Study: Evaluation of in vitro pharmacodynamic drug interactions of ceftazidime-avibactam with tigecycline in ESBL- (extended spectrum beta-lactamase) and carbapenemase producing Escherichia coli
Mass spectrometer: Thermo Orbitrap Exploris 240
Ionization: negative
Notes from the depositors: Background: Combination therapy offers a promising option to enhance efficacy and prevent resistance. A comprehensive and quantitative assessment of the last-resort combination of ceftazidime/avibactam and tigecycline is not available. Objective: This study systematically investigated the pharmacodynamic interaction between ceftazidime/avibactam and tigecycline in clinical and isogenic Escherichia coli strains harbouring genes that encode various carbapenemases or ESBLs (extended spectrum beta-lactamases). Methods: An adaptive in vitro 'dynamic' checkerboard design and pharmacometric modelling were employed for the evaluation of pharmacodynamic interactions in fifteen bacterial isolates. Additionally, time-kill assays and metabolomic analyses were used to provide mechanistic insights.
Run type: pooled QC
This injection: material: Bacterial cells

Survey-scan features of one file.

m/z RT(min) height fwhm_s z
149.0472 18.68 1.0e5 3 -
212.0945 18.68 1.0e5 4 -
107.0382 18.68 1.0e5 2 -
108.0569 18.68 1.0e5 3 -
141.0172 18.71 6.6e5 8 -
196.8531 18.71 4.4e5 47 -
136.8634 18.72 3.3e5 4 -
221.8749 18.74 1.3e5 55 -
61.0183 18.80 2.0e6 4 -
136.8634 18.80 3.1e5 6 -
65.0146 18.81 1.7e6 4 -
90.0099 18.83 4.6e5 2 -
66.0099 18.83 4.3e5 2 -
108.0205 18.83 1.8e5 2 -
120.0206 18.83 1.2e5 4 -
136.8634 18.86 2.8e5 2 -
61.0182 18.87 2.0e6 10 -
73.0296 18.87 6.6e5 33 -
91.0303 18.90 8.9e5 6 -
68.0143 18.90 6.5e5 4 -
90.0099 18.90 2.6e5 3 -
136.8634 18.91 3.5e5 7 -
61.0181 18.93 1.9e6 5 -
61.0182 18.97 1.9e6 6 -
61.0182 19.00 1.9e6 3 -
156.9409 19.00 1.0e5 4 -
119.0172 19.04 3.4e5 113 -
65.0146 19.05 1.5e6 3 -
73.0296 19.05 6.6e5 11 -
159.0679 19.07 5.5e5 12 -
120.0569 19.07 5.1e5 7 -
157.0522 19.07 5.0e5 8 -
123.0566 19.07 4.3e5 12 -
148.0519 19.07 3.5e5 7 -
136.8634 19.07 3.4e5 6 -
136.0518 19.07 2.9e5 4 -
138.0675 19.07 2.6e5 12 -
150.0675 19.07 2.6e5 7 -
134.0726 19.07 2.0e5 4 -
134.0362 19.08 3.6e5 13 -
173.0835 19.08 3.4e5 12 -
147.0679 19.08 3.1e5 3 -
144.0569 19.08 2.4e5 7 -
104.0256 19.08 2.0e5 8 -
108.0205 19.08 1.9e5 12 -
162.0676 19.08 1.6e5 19 -
81.0459 19.08 1.5e5 7 -
149.0471 19.08 1.4e5 7 -
155.0020 19.10 9.1e5 14 -
61.0182 19.11 1.9e6 2 -
136.8634 19.11 3.1e5 6 -
90.0099 19.11 2.8e5 7 -
141.0172 19.13 5.9e5 14 -
154.9427 19.14 2.1e5 3 -
109.0409 19.15 1.9e6 4 1
91.0303 19.15 1.6e6 7 -
107.0365 19.15 1.4e6 3 1
145.0522 19.15 1.2e6 4 1
132.0569 19.15 1.1e6 4 -
92.0255 19.15 1.0e6 3 -
124.0518 19.15 9.5e5 13 1
130.0413 19.15 7.7e5 4 1
131.0365 19.15 6.7e5 2 -
118.0413 19.15 6.1e5 4 -
133.0522 19.15 6.0e5 5 -
105.0460 19.15 5.6e5 4 -
163.0628 19.15 5.3e5 13 -
65.9986 19.15 4.9e5 12 -
66.0099 19.15 4.4e5 3 -
90.0099 19.15 4.2e5 2 -
116.0256 19.15 3.6e5 4 -
110.0362 19.15 3.5e5 13 -
122.0362 19.15 3.5e5 12 -
107.0252 19.15 2.9e5 4 -
116.9347 19.15 2.5e5 13 -
146.0726 19.15 2.4e5 4 -
96.0569 19.15 2.2e5 5 -
108.0569 19.15 2.0e5 9 -
93.0095 19.15 1.7e5 3 -
161.0472 19.15 1.5e5 12 -
121.0410 19.15 1.5e5 6 -
117.0208 19.15 1.3e5 2 -
155.0366 19.15 1.2e5 4 -
171.0679 19.18 6.9e5 12 -
186.0788 19.18 4.7e5 12 1
198.0788 19.18 3.2e5 11 1
172.0631 19.18 2.9e5 12 -
213.0897 19.18 2.7e5 4 -
225.0898 19.18 2.4e5 4 1
210.0788 19.18 2.1e5 4 -
175.0628 19.18 2.1e5 13 -
185.0836 19.18 1.8e5 12 -
187.0629 19.18 1.6e5 6 -
183.0679 19.18 1.6e5 12 -
205.0734 19.18 1.4e5 12 -
202.0737 19.18 1.4e5 12 -
160.0519 19.18 1.3e5 12 -
239.1053 19.18 1.0e5 4 -
158.0475 19.18 9.9e4 14 -
116.9287 19.20 9.9e5 22 -
